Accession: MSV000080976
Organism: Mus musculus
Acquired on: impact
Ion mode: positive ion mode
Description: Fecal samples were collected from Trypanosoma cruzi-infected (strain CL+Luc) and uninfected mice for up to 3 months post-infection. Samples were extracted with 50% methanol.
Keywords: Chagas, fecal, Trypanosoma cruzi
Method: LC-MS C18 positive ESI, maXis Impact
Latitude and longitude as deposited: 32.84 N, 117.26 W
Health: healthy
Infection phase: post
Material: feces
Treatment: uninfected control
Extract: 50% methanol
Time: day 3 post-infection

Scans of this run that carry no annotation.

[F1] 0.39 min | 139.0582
| m/e | Relative intensity (%) |
| :--- | :--- |
| 66.0392 | 8 |
| 82.0452 | 5 |
| 93.0493 | 100 |
| 94.0515 | 9 |
| 95.0645 | 12 |
| 110.0394 | 23 |
| 119.0401 | 28 |
| 121.0435 | 49 |
| 137.0500 | 46 |
| 139.0548 | 11 |

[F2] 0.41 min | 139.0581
| m/e | Relative intensity (%) |
| :--- | :--- |
| 93.0494 | 100 |
| 94.0523 | 8 |
| 95.0651 | 9 |
| 97.0436 | 5 |
| 110.0389 | 20 |
| 119.0389 | 16 |
| 121.0434 | 60 |
| 137.0496 | 40 |

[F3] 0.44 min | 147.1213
| m/e | Relative intensity (%) |
| :--- | :--- |
| 61.0172 | 11 |
| 70.0703 | 8 |
| 74.0295 | 7 |
| 84.0492 | 70 |
| 84.0854 | 100 |
| 85.0913 | 21 |
| 86.0692 | 5 |
| 91.0587 | 11 |
| 100.1170 | 56 |
| 101.1204 | 4 |
| 102.0584 | 6 |
| 119.0524 | 4 |

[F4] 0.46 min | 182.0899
| m/e | Relative intensity (%) |
| :--- | :--- |
| 77.0437 | 5 |
| 91.0588 | 100 |
| 92.0623 | 7 |
| 95.0538 | 42 |
| 103.0586 | 4 |
| 105.0485 | 13 |
| 107.0536 | 20 |
| 109.0683 | 5 |
| 118.0684 | 8 |
| 119.0532 | 60 |
| 120.0572 | 5 |
| 123.0481 | 46 |
| 136.0797 | 64 |
| 147.0480 | 7 |

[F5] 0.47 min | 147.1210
| m/e | Relative intensity (%) |
| :--- | :--- |
| 61.0180 | 7 |
| 70.0700 | 6 |
| 84.0495 | 77 |
| 84.0855 | 100 |
| 85.0932 | 24 |
| 91.0578 | 11 |
| 100.1164 | 40 |
| 102.0584 | 5 |
| 119.0547 | 15 |

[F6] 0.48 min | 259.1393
| m/e | Relative intensity (%) |
| :--- | :--- |
| 84.0498 | 7 |
| 84.0861 | 100 |
| 85.0888 | 6 |
| 86.1017 | 47 |
| 104.1128 | 7 |
| 125.0034 | 10 |
| 128.0738 | 6 |
| 130.0527 | 10 |
| 132.1062 | 20 |
| 142.0547 | 13 |
| 144.0529 | 7 |
| 148.0652 | 5 |
| 168.1053 | 18 |
| 170.0840 | 23 |
| 184.0746 | 9 |
| 195.1158 | 55 |
| 213.1260 | 42 |
| 254.0578 | 13 |

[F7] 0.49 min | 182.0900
| m/e | Relative intensity (%) |
| :--- | :--- |
| 91.0588 | 100 |
| 92.0626 | 6 |
| 95.0538 | 42 |
| 105.0490 | 12 |
| 107.0535 | 20 |
| 109.0689 | 5 |
| 118.0688 | 7 |
| 119.0531 | 56 |
| 120.0573 | 4 |
| 123.0479 | 43 |
| 136.0797 | 62 |
| 137.0829 | 4 |
| 147.0478 | 5 |

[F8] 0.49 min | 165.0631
| m/e | Relative intensity (%) |
| :--- | :--- |
| 77.0440 | 16 |
| 84.9647 | 7 |
| 91.0587 | 38 |
| 94.0465 | 5 |
| 95.0531 | 100 |
| 96.0580 | 4 |
| 103.0583 | 16 |
| 105.0491 | 53 |
| 119.0533 | 34 |
| 120.0593 | 7 |
| 123.0488 | 45 |
| 124.0543 | 10 |
| 149.0488 | 17 |
| 153.0439 | 6 |

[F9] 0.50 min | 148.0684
| m/e | Relative intensity (%) |
| :--- | :--- |
| 74.0312 | 5 |
| 84.0493 | 73 |
| 84.0861 | 100 |
| 85.0562 | 6 |
| 85.0912 | 9 |
| 86.9965 | 7 |
| 91.0588 | 20 |
| 100.1170 | 8 |
| 102.0596 | 6 |
| 105.0093 | 8 |
| 119.0527 | 14 |
| 133.0560 | 5 |

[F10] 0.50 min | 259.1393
| m/e | Relative intensity (%) |
| :--- | :--- |
| 84.0858 | 100 |
| 85.0892 | 5 |
| 86.1008 | 29 |
| 114.0585 | 8 |
| 122.1001 | 5 |
| 125.0055 | 6 |
| 130.0543 | 11 |
| 130.0880 | 5 |
| 132.1049 | 13 |
| 142.0538 | 9 |
| 162.0645 | 4 |
| 168.1049 | 15 |
| 170.0842 | 16 |
| 195.1164 | 51 |
| 196.1199 | 4 |
| 213.1263 | 43 |
| 214.1292 | 6 |

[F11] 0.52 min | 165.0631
| m/e | Relative intensity (%) |
| :--- | :--- |
| 77.0433 | 24 |
| 84.9662 | 6 |
| 91.0584 | 30 |
| 95.0541 | 100 |
| 103.0582 | 7 |
| 104.0553 | 8 |
| 105.0490 | 42 |
| 119.0526 | 30 |
| 120.0595 | 6 |
| 123.0484 | 36 |
| 124.0551 | 5 |
| 133.0540 | 10 |
| 135.0338 | 6 |
| 147.0477 | 4 |
| 149.0510 | 10 |
| 159.0369 | 7 |

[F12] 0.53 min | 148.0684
| m/e | Relative intensity (%) |
| :--- | :--- |
| 84.0491 | 100 |
| 84.0859 | 78 |
| 85.0508 | 9 |
| 85.0905 | 5 |
| 86.9976 | 17 |
| 91.0598 | 32 |
| 102.0602 | 7 |
| 103.0601 | 7 |
| 105.0055 | 8 |
| 119.0529 | 23 |
| 123.0183 | 5 |
| 128.0214 | 8 |

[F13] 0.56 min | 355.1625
| m/e | Relative intensity (%) |
| :--- | :--- |
| 86.1012 | 81 |
| 126.0586 | 9 |
| 132.1063 | 100 |
| 133.1094 | 7 |
| 136.0811 | 6 |
| 138.0582 | 16 |
| 144.0680 | 6 |
| 162.0592 | 53 |
| 168.0692 | 4 |
| 186.0807 | 11 |
| 204.0899 | 7 |

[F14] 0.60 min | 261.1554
| m/e | Relative intensity (%) |
| :--- | :--- |
| 84.0489 | 17 |
| 84.0856 | 35 |
| 86.1013 | 100 |
| 122.1017 | 6 |
| 130.0544 | 17 |
| 130.0892 | 7 |
| 132.1059 | 71 |
| 142.0531 | 7 |
| 147.0184 | 14 |
| 168.1042 | 7 |
| 170.0852 | 10 |
| 173.0325 | 6 |
| 195.1165 | 17 |
| 213.1265 | 14 |
| 215.1452 | 9 |
| 246.0925 | 7 |
| 254.0581 | 11 |
| 256.0578 | 8 |

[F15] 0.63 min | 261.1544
| m/e | Relative intensity (%) |
| :--- | :--- |
| 69.0757 | 10 |
| 84.0496 | 23 |
| 84.0855 | 84 |
| 86.1012 | 100 |
| 119.0236 | 13 |
| 128.0740 | 10 |
| 129.0085 | 15 |
| 130.0553 | 28 |
| 130.0909 | 15 |
| 132.1053 | 27 |
| 148.0649 | 12 |
| 168.1051 | 12 |
| 170.0865 | 19 |
| 195.1155 | 28 |
| 213.1267 | 21 |
| 215.1423 | 15 |
| 246.0907 | 11 |
| 254.0594 | 30 |

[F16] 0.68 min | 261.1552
| m/e | Relative intensity (%) |
| :--- | :--- |
| 84.0480 | 12 |
| 84.0854 | 50 |
| 86.1011 | 100 |
| 100.0272 | 7 |
| 102.0581 | 9 |
| 129.0075 | 7 |
| 129.1069 | 7 |
| 130.0533 | 20 |
| 130.0888 | 11 |
| 142.0548 | 7 |
| 148.0642 | 25 |
| 166.0757 | 7 |
| 170.0832 | 9 |
| 173.0343 | 7 |
| 195.1150 | 11 |
| 213.1261 | 13 |
| 246.0921 | 15 |
| 254.0573 | 20 |

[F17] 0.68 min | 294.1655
| m/e | Relative intensity (%) |
| :--- | :--- |
| 84.0864 | 21 |
| 88.0440 | 51 |
| 126.0602 | 39 |
| 138.0582 | 100 |
| 144.0691 | 57 |
| 144.1062 | 33 |
| 162.0574 | 22 |
| 194.0318 | 27 |
| 196.0507 | 37 |
| 204.0163 | 29 |
| 222.0276 | 88 |
| 223.0283 | 19 |
| 236.0430 | 30 |
| 238.0584 | 33 |
| 240.0383 | 43 |
| 242.0434 | 20 |
| 250.0211 | 58 |
| 264.0398 | 44 |

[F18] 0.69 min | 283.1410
| m/e | Relative intensity (%) |
| :--- | :--- |
| 70.0708 | 10 |
| 84.0868 | 16 |
| 110.0753 | 18 |
| 119.0536 | 11 |
| 120.0846 | 100 |
| 123.0956 | 15 |
| 132.0855 | 13 |
| 134.0654 | 11 |
| 135.0332 | 15 |
| 136.0803 | 36 |
| 146.0637 | 23 |
| 152.0609 | 85 |
| 162.0953 | 9 |
| 165.0608 | 23 |
| 177.0569 | 12 |
| 178.1014 | 15 |
| 182.0839 | 10 |
| 188.0740 | 22 |

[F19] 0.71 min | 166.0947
| m/e | Relative intensity (%) |
| :--- | :--- |
| 79.0595 | 4 |
| 91.0589 | 7 |
| 93.0746 | 6 |
| 95.0538 | 5 |
| 103.0586 | 71 |
| 104.0615 | 5 |
| 105.0490 | 11 |
| 120.0849 | 100 |
| 121.0879 | 7 |

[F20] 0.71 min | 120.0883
| m/e | Relative intensity (%) |
| :--- | :--- |
| 77.0433 | 16 |
| 91.0588 | 49 |
| 93.0741 | 5 |
| 95.0532 | 19 |
| 102.0505 | 8 |
| 103.0587 | 100 |
| 104.0624 | 11 |
| 105.0491 | 68 |
| 106.0522 | 6 |
| 118.0683 | 10 |

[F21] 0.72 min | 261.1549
| m/e | Relative intensity (%) |
| :--- | :--- |
| 69.0763 | 5 |
| 84.0494 | 13 |
| 84.0856 | 35 |
| 86.1008 | 100 |
| 102.0599 | 10 |
| 121.0790 | 4 |
| 129.1067 | 6 |
| 130.0536 | 25 |
| 130.0894 | 12 |
| 147.0185 | 5 |
| 147.1155 | 5 |
| 148.0645 | 22 |
| 166.0761 | 8 |
| 170.0860 | 6 |
| 174.1051 | 6 |
| 195.1142 | 13 |
| 213.1247 | 8 |
| 246.0903 | 22 |

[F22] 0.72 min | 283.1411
| m/e | Relative intensity (%) |
| :--- | :--- |
| 84.0845 | 12 |
| 103.0576 | 11 |
| 110.0738 | 16 |
| 118.0697 | 13 |
| 120.0843 | 100 |
| 121.0876 | 15 |
| 123.0945 | 10 |
| 136.0798 | 34 |
| 142.0907 | 9 |
| 144.0843 | 21 |
| 146.0641 | 35 |
| 152.0605 | 80 |
| 153.0445 | 11 |
| 153.0642 | 9 |
| 165.0577 | 17 |
| 166.0897 | 15 |
| 182.0843 | 10 |
| 188.0750 | 28 |

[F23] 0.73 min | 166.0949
| m/e | Relative intensity (%) |
| :--- | :--- |
| 77.0438 | 4 |
| 79.0591 | 5 |
| 91.0588 | 8 |
| 93.0743 | 6 |
| 95.0536 | 5 |
| 103.0585 | 76 |
| 104.0618 | 6 |
| 105.0490 | 11 |
| 120.0848 | 100 |
| 121.0879 | 7 |

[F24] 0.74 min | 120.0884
| m/e | Relative intensity (%) |
| :--- | :--- |
| 77.0442 | 36 |
| 91.0589 | 52 |
| 92.0630 | 6 |
| 95.0538 | 30 |
| 102.0503 | 10 |
| 103.0583 | 100 |
| 104.0619 | 7 |
| 105.0492 | 72 |
| 106.0529 | 9 |
| 118.0696 | 11 |
| 120.0857 | 20 |

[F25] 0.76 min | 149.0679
| m/e | Relative intensity (%) |
| :--- | :--- |
| 77.0443 | 6 |
| 79.0592 | 9 |
| 82.0186 | 6 |
| 84.0492 | 100 |
| 84.0853 | 29 |
| 85.0523 | 8 |
| 85.0887 | 8 |
| 86.9975 | 10 |
| 91.0584 | 14 |
| 95.0542 | 15 |
| 102.0552 | 5 |
| 103.0583 | 49 |
| 105.0070 | 14 |
| 105.0501 | 28 |
| 107.0531 | 12 |
| 123.0188 | 9 |
| 128.0213 | 6 |

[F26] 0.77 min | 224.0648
| m/e | Relative intensity (%) |
| :--- | :--- |
| 116.0542 | 12 |
| 134.0639 | 20 |
| 144.0484 | 18 |
| 162.0588 | 100 |
| 163.0614 | 8 |
| 164.0370 | 7 |

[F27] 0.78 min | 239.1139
| m/e | Relative intensity (%) |
| :--- | :--- |
| 84.0849 | 18 |
| 91.0597 | 15 |
| 95.0527 | 13 |
| 108.0511 | 9 |
| 119.0536 | 15 |
| 123.0481 | 34 |
| 129.1057 | 8 |
| 130.0888 | 17 |
| 136.0799 | 100 |
| 146.0995 | 11 |
| 147.0470 | 21 |
| 150.0596 | 23 |
| 162.0587 | 33 |
| 165.0578 | 29 |
| 166.0622 | 9 |
| 179.0598 | 35 |
| 182.0856 | 9 |
| 224.0956 | 10 |

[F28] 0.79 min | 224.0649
| m/e | Relative intensity (%) |
| :--- | :--- |
| 106.0693 | 4 |
| 116.0535 | 13 |
| 134.0645 | 24 |
| 144.0489 | 17 |
| 162.0589 | 100 |
| 163.0615 | 5 |
| 164.0386 | 8 |

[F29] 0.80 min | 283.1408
| m/e | Relative intensity (%) |
| :--- | :--- |
| 103.0585 | 9 |
| 118.0706 | 11 |
| 119.0561 | 12 |
| 120.0854 | 100 |
| 121.0881 | 8 |
| 123.0966 | 22 |
| 136.0789 | 40 |
| 144.0835 | 17 |
| 146.0641 | 57 |
| 152.0608 | 26 |
| 159.0960 | 16 |
| 162.0576 | 9 |
| 165.0588 | 19 |
| 166.0905 | 7 |
| 170.0649 | 8 |
| 177.0579 | 9 |
| 182.0844 | 12 |
| 188.0735 | 40 |

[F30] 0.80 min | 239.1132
| m/e | Relative intensity (%) |
| :--- | :--- |
| 84.0850 | 19 |
| 91.0583 | 10 |
| 107.0532 | 5 |
| 118.0707 | 7 |
| 119.0528 | 21 |
| 123.0482 | 19 |
| 130.0898 | 12 |
| 136.0801 | 100 |
| 137.0820 | 7 |
| 146.0623 | 8 |
| 146.1003 | 6 |
| 147.0457 | 8 |
| 150.0600 | 25 |
| 151.0604 | 6 |
| 162.0593 | 23 |
| 165.0581 | 26 |
| 179.0590 | 31 |
| 224.0941 | 10 |

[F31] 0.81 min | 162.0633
| m/e | Relative intensity (%) |
| :--- | :--- |
| 77.0443 | 15 |
| 79.0597 | 20 |
| 89.0432 | 50 |
| 91.0584 | 14 |
| 93.0754 | 14 |
| 95.0538 | 20 |
| 103.0586 | 85 |
| 105.0494 | 40 |
| 106.0689 | 29 |
| 107.0532 | 33 |
| 116.0539 | 100 |
| 117.0602 | 29 |
| 120.0847 | 73 |
| 132.0490 | 15 |
| 133.0560 | 44 |
| 134.0646 | 60 |
| 144.0490 | 44 |
| 160.0767 | 15 |

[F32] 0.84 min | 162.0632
| m/e | Relative intensity (%) |
| :--- | :--- |
| 77.0447 | 10 |
| 79.0602 | 12 |
| 89.0431 | 49 |
| 90.0433 | 6 |
| 91.0589 | 15 |
| 95.0533 | 11 |
| 103.0585 | 57 |
| 105.0481 | 19 |
| 106.0685 | 18 |
| 107.0534 | 32 |
| 115.0586 | 9 |
| 116.0536 | 100 |
| 117.0601 | 23 |
| 120.0845 | 58 |
| 133.0549 | 22 |
| 134.0638 | 50 |
| 144.0517 | 30 |
| 160.0788 | 8 |

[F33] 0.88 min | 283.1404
| m/e | Relative intensity (%) |
| :--- | :--- |
| 74.0657 | 18 |
| 84.0862 | 21 |
| 103.0578 | 14 |
| 107.0513 | 10 |
| 118.0689 | 21 |
| 119.0538 | 24 |
| 120.0848 | 100 |
| 123.0483 | 26 |
| 132.0841 | 16 |
| 136.0790 | 85 |
| 144.0859 | 16 |
| 145.0294 | 11 |
| 146.0637 | 67 |
| 159.0944 | 16 |
| 165.0577 | 61 |
| 177.0574 | 14 |
| 182.0839 | 18 |
| 188.0737 | 69 |

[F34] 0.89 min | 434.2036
| m/e | Relative intensity (%) |
| :--- | :--- |
| 120.0833 | 88 |
| 127.0901 | 32 |
| 130.0884 | 21 |
| 153.0444 | 28 |
| 165.0585 | 21 |
| 166.0904 | 76 |
| 169.1014 | 100 |
| 201.0741 | 88 |
| 215.1394 | 20 |
| 217.0873 | 20 |
| 235.0609 | 22 |
| 257.1983 | 34 |
| 272.1436 | 30 |
| 289.1757 | 24 |
| 306.1323 | 22 |
| 323.1583 | 30 |
| 392.1827 | 46 |
| 416.1771 | 23 |

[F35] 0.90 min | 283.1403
| m/e | Relative intensity (%) |
| :--- | :--- |
| 74.0654 | 13 |
| 103.0577 | 15 |
| 118.0704 | 8 |
| 119.0542 | 10 |
| 120.0853 | 100 |
| 121.0704 | 8 |
| 123.0473 | 23 |
| 130.0701 | 11 |
| 132.0841 | 13 |
| 136.0802 | 77 |
| 144.0854 | 15 |
| 146.0642 | 60 |
| 147.0464 | 9 |
| 159.0948 | 9 |
| 165.0583 | 42 |
| 177.0584 | 9 |
| 182.0859 | 24 |
| 188.0744 | 48 |

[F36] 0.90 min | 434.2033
| m/e | Relative intensity (%) |
| :--- | :--- |
| 120.0846 | 88 |
| 123.0472 | 18 |
| 127.0904 | 33 |
| 147.1154 | 15 |
| 151.0916 | 14 |
| 153.0457 | 38 |
| 159.0623 | 15 |
| 166.0906 | 55 |
| 169.1009 | 100 |
| 170.1065 | 17 |
| 201.0737 | 56 |
| 257.2007 | 23 |
| 272.1470 | 18 |
| 306.1329 | 19 |
| 323.1633 | 27 |
| 392.1798 | 32 |
| 416.1762 | 16 |
| 417.1717 | 19 |

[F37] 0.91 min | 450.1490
| m/e | Relative intensity (%) |
| :--- | :--- |
| 116.0748 | 4 |
| 120.0857 | 26 |
| 146.0632 | 11 |
| 166.0903 | 20 |
| 182.0855 | 5 |
| 188.0734 | 100 |
| 189.0778 | 13 |
| 203.0833 | 6 |
| 205.1005 | 33 |
| 206.1029 | 4 |
| 283.1306 | 4 |
| 285.0583 | 7 |

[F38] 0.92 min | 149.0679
| m/e | Relative intensity (%) |
| :--- | :--- |
| 77.0436 | 33 |
| 79.0603 | 15 |
| 91.0602 | 21 |
| 93.0750 | 5 |
| 95.0534 | 37 |
| 103.0583 | 100 |
| 104.0600 | 14 |
| 105.0496 | 80 |
| 130.0720 | 6 |

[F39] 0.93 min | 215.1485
| m/e | Relative intensity (%) |
| :--- | :--- |
| 70.0703 | 32 |
| 72.0855 | 43 |
| 116.0750 | 100 |
| 117.0782 | 5 |

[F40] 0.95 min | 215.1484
| m/e | Relative intensity (%) |
| :--- | :--- |
| 70.0706 | 32 |
| 72.0860 | 26 |
| 84.0868 | 5 |
| 116.0743 | 100 |
| 125.0755 | 4 |

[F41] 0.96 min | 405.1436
| m/e | Relative intensity (%) |
| :--- | :--- |
| 120.0846 | 100 |
| 121.0874 | 7 |
| 149.0640 | 5 |
| 150.0577 | 5 |
| 166.0899 | 73 |
| 167.0938 | 10 |

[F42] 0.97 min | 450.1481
| m/e | Relative intensity (%) |
| :--- | :--- |
| 120.0846 | 36 |
| 137.0498 | 6 |
| 146.0628 | 8 |
| 153.0443 | 5 |
| 159.0941 | 5 |
| 166.0900 | 20 |
| 185.1004 | 4 |
| 188.0741 | 100 |
| 189.0781 | 21 |
| 203.0862 | 8 |
| 205.1015 | 41 |
| 206.1029 | 7 |
| 285.0554 | 11 |

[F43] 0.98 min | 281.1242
| m/e | Relative intensity (%) |
| :--- | :--- |
| 70.0702 | 5 |
| 72.0850 | 5 |
| 84.0854 | 7 |
| 103.0590 | 10 |
| 120.0849 | 100 |
| 121.0879 | 9 |
| 130.0921 | 4 |
| 136.0789 | 17 |
| 146.0641 | 7 |
| 151.1265 | 4 |
| 165.0573 | 7 |
| 235.1834 | 11 |

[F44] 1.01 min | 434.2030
| m/e | Relative intensity (%) |
| :--- | :--- |
| 127.0897 | 33 |
| 159.0616 | 14 |
| 169.1008 | 100 |
| 170.1041 | 12 |
| 183.1180 | 12 |
| 201.0722 | 67 |
| 215.0881 | 10 |
| 235.0605 | 15 |
| 240.1732 | 15 |
| 257.1998 | 25 |
| 266.1018 | 10 |
| 272.1447 | 16 |
| 289.1687 | 10 |
| 306.1320 | 15 |
| 323.1583 | 39 |
| 374.1712 | 16 |
| 392.1809 | 44 |
| 416.1772 | 24 |

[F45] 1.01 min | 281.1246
| m/e | Relative intensity (%) |
| :--- | :--- |
| 72.0857 | 10 |
| 84.0854 | 9 |
| 86.1021 | 5 |
| 103.0588 | 14 |
| 110.0761 | 6 |
| 116.0763 | 5 |
| 119.0551 | 6 |
| 120.0849 | 100 |
| 121.0883 | 11 |
| 123.0485 | 5 |
| 130.0895 | 6 |
| 136.0791 | 18 |
| 146.0627 | 8 |
| 151.1270 | 11 |
| 165.0553 | 6 |
| 170.0634 | 5 |
| 235.1830 | 23 |
| 236.1840 | 5 |

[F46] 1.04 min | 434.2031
| m/e | Relative intensity (%) |
| :--- | :--- |
| 72.0856 | 12 |
| 112.1162 | 12 |
| 127.0907 | 31 |
| 159.0633 | 15 |
| 169.1008 | 100 |
| 201.0733 | 75 |
| 235.0593 | 13 |
| 240.1737 | 14 |
| 257.1994 | 29 |
| 272.1461 | 20 |
| 289.1729 | 27 |
| 304.1184 | 13 |
| 306.1347 | 22 |
| 323.1590 | 45 |
| 374.1685 | 20 |
| 392.1790 | 45 |
| 416.1800 | 24 |
| 417.1652 | 19 |

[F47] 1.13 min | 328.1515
| m/e | Relative intensity (%) |
| :--- | :--- |
| 70.0692 | 18 |
| 84.0852 | 14 |
| 110.0747 | 18 |
| 116.0729 | 11 |
| 120.0853 | 14 |
| 130.0685 | 14 |
| 132.0849 | 100 |
| 133.0886 | 6 |
| 150.0980 | 9 |
| 166.0904 | 11 |
| 178.0920 | 36 |
| 181.0543 | 6 |
| 182.0818 | 7 |
| 195.0820 | 7 |
| 196.0642 | 16 |
| 231.1050 | 7 |
| 264.1275 | 7 |
| 292.1218 | 10 |

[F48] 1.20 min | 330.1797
| m/e | Relative intensity (%) |
| :--- | :--- |
| 70.0687 | 15 |
| 72.0839 | 7 |
| 84.0854 | 11 |
| 112.0836 | 10 |
| 116.0754 | 10 |
| 130.0714 | 12 |
| 130.0892 | 10 |
| 132.0842 | 100 |
| 133.0848 | 13 |
| 157.0647 | 7 |
| 158.1203 | 7 |
| 171.0807 | 7 |
| 178.0904 | 27 |
| 179.0951 | 6 |
| 196.0647 | 13 |
| 215.1449 | 14 |
| 225.1287 | 13 |
| 231.1021 | 8 |

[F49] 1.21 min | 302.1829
| m/e | Relative intensity (%) |
| :--- | :--- |
| 70.0705 | 9 |
| 84.0852 | 7 |
| 107.0644 | 12 |
| 108.0735 | 12 |
| 110.0758 | 9 |
| 127.0542 | 14 |
| 170.0683 | 6 |
| 185.0868 | 45 |
| 186.0937 | 100 |
| 187.0964 | 10 |
| 187.1472 | 11 |
| 188.0745 | 15 |
| 204.0394 | 9 |
| 215.1417 | 16 |
| 216.1437 | 6 |
| 219.0460 | 10 |
| 221.0616 | 50 |
| 223.0572 | 15 |

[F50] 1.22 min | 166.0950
| m/e | Relative intensity (%) |
| :--- | :--- |
| 79.0599 | 6 |
| 84.9635 | 26 |
| 91.0596 | 7 |
| 93.0738 | 13 |
| 95.0536 | 11 |
| 103.0583 | 100 |
| 105.0480 | 18 |
| 117.0622 | 10 |
| 120.0850 | 98 |
| 121.0900 | 8 |
| 128.0555 | 8 |
| 137.0411 | 5 |
| 146.0606 | 9 |

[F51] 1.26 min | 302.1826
| m/e | Relative intensity (%) |
| :--- | :--- |
| 70.0709 | 13 |
| 84.0834 | 7 |
| 86.1014 | 10 |
| 108.0718 | 12 |
| 146.0636 | 15 |
| 157.1007 | 9 |
| 158.0979 | 7 |
| 159.0865 | 7 |
| 185.0862 | 44 |
| 186.0930 | 100 |
| 187.0967 | 16 |
| 187.1493 | 12 |
| 188.0739 | 22 |
| 204.0355 | 13 |
| 215.1421 | 19 |
| 221.0606 | 41 |
| 222.0613 | 8 |
| 223.0607 | 13 |

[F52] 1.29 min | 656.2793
| m/e | Relative intensity (%) |
| :--- | :--- |
| 138.0580 | 17 |
| 153.0701 | 11 |
| 170.0958 | 10 |
| 171.0829 | 12 |
| 172.0400 | 11 |
| 181.0629 | 73 |
| 182.0838 | 85 |
| 195.0776 | 21 |
| 198.0928 | 10 |
| 199.0744 | 45 |
| 212.1045 | 20 |
| 239.1070 | 21 |
| 240.0998 | 14 |
| 258.1116 | 100 |
| 259.1152 | 16 |
| 271.1304 | 14 |
| 306.0982 | 26 |
| 330.1696 | 55 |

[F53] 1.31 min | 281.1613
| m/e | Relative intensity (%) |
| :--- | :--- |
| 72.0854 | 12 |
| 91.0588 | 14 |
| 110.0755 | 5 |
| 116.0751 | 12 |
| 118.0682 | 7 |
| 119.0529 | 20 |
| 123.0465 | 10 |
| 136.0790 | 100 |
| 137.0844 | 6 |
| 143.0785 | 5 |
| 144.0838 | 5 |
| 146.0633 | 24 |
| 147.0470 | 5 |
| 159.0973 | 10 |
| 165.0565 | 5 |
| 170.0652 | 7 |
| 182.0835 | 6 |
| 188.0733 | 13 |

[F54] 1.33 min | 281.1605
| m/e | Relative intensity (%) |
| :--- | :--- |
| 70.0707 | 7 |
| 72.0864 | 10 |
| 91.0583 | 18 |
| 110.0684 | 4 |
| 116.0750 | 30 |
| 118.0698 | 5 |
| 119.0531 | 21 |
| 123.0468 | 5 |
| 123.0849 | 4 |
| 136.0799 | 100 |
| 137.0824 | 7 |
| 144.0849 | 4 |
| 146.0630 | 18 |
| 147.0451 | 5 |
| 157.0813 | 5 |
| 159.0957 | 5 |
| 165.0583 | 4 |
| 188.0743 | 12 |

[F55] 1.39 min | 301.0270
| m/e | Relative intensity (%) |
| :--- | :--- |
| 84.0853 | 4 |
| 107.0651 | 9 |
| 108.0725 | 14 |
| 110.0775 | 4 |
| 126.0960 | 5 |
| 130.0900 | 6 |
| 169.0685 | 8 |
| 185.0859 | 38 |
| 186.0934 | 100 |
| 187.0973 | 10 |
| 204.0348 | 11 |
| 219.0445 | 5 |
| 219.9710 | 5 |
| 221.0625 | 53 |
| 222.0620 | 6 |
| 223.0603 | 20 |
| 276.0787 | 4 |

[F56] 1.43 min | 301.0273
| m/e | Relative intensity (%) |
| :--- | :--- |
| 70.0703 | 7 |
| 84.0849 | 5 |
| 86.1008 | 7 |
| 107.0638 | 11 |
| 108.0721 | 20 |
| 159.0827 | 5 |
| 169.0670 | 4 |
| 185.0868 | 39 |
| 186.0924 | 100 |
| 187.0971 | 7 |
| 204.0356 | 13 |
| 205.0361 | 4 |
| 219.0481 | 10 |
| 221.0628 | 59 |
| 222.0650 | 7 |
| 223.0592 | 15 |

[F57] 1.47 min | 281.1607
| m/e | Relative intensity (%) |
| :--- | :--- |
| 70.0708 | 5 |
| 72.0857 | 24 |
| 91.0583 | 22 |
| 116.0743 | 16 |
| 119.0539 | 14 |
| 123.0478 | 5 |
| 136.0797 | 100 |
| 137.0507 | 5 |
| 137.0827 | 15 |
| 147.0475 | 6 |
| 165.0576 | 16 |
| 182.0848 | 5 |

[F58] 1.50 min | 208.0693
| m/e | Relative intensity (%) |
| :--- | :--- |
| 84.0863 | 5 |
| 106.0728 | 4 |
| 107.0539 | 4 |
| 116.0548 | 7 |
| 134.0648 | 5 |
| 144.0486 | 48 |
| 146.0635 | 6 |
| 148.0439 | 13 |
| 162.0588 | 100 |
| 163.0605 | 4 |

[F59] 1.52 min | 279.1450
| m/e | Relative intensity (%) |
| :--- | :--- |
| 72.0873 | 5 |
| 91.0588 | 14 |
| 100.0795 | 6 |
| 116.0749 | 21 |
| 118.0886 | 4 |
| 119.0533 | 22 |
| 136.0798 | 100 |
| 137.0822 | 5 |
| 147.0486 | 4 |
| 165.0584 | 6 |

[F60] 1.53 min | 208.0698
| m/e | Relative intensity (%) |
| :--- | :--- |
| 116.0534 | 8 |
| 118.0701 | 4 |
| 119.0719 | 10 |
| 134.0652 | 5 |
| 143.0707 | 5 |
| 144.0485 | 41 |
| 146.0621 | 7 |
| 147.0657 | 5 |
| 148.0432 | 11 |
| 162.0587 | 100 |
| 163.0609 | 7 |
